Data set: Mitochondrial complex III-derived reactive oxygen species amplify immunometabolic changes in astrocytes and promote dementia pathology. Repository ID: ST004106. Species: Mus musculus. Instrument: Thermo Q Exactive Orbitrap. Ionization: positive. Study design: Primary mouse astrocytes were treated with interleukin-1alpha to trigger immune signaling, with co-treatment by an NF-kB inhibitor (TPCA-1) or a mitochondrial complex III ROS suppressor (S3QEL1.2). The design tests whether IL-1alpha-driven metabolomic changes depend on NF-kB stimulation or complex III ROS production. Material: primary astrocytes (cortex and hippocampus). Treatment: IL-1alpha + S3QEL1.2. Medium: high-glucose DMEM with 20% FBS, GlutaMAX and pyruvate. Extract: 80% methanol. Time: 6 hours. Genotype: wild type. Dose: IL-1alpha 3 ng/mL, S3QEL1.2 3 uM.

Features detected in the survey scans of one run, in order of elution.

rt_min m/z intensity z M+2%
11.62 206.040 3.6e5 - -
11.62 271.103 1.9e5 - -
11.62 240.053 1.5e5 - -
11.62 291.154 1.4e5 - -
11.62 162.087 1.4e5 - -
11.62 304.016 9.3e4 - -
11.62 128.107 6.0e4 - -
11.62 99.063 5.5e4 - -
11.62 361.059 4.6e4 - -
11.62 207.124 4.2e4 - -
11.62 339.076 3.9e4 - -
11.62 242.063 3.9e4 - -
11.64 162.085 2.9e5 - -
11.64 190.071 1.3e5 - -
11.64 318.032 1.1e5 - -
11.64 331.147 9.5e4 - -
11.64 290.134 5.6e4 - -
11.64 172.152 5.2e4 - -
11.64 151.061 4.6e4 - -
11.64 125.090 4.5e4 - -
11.64 904.592 4.3e4 - -
11.64 163.053 3.9e4 - -
11.64 752.557 3.9e4 - -
11.66 232.140 2.4e5 - -
11.66 274.103 1.0e5 - -
11.66 142.948 8.0e4 - -
11.66 769.556 5.2e4 - -
11.66 532.187 5.1e4 - -
11.66 195.088 5.1e4 - -
11.66 206.102 4.6e4 - -
11.66 139.086 4.5e4 - -
11.66 265.031 4.1e4 - -
11.66 181.028 3.8e4 - -
11.66 117.102 3.3e4 - -
11.66 122.060 3.3e4 - -
11.66 224.128 3.2e4 - -
11.68 178.008 4.4e5 - -
11.68 273.119 2.9e5 - -
11.68 293.084 1.3e5 - -
11.68 303.067 8.5e4 - -
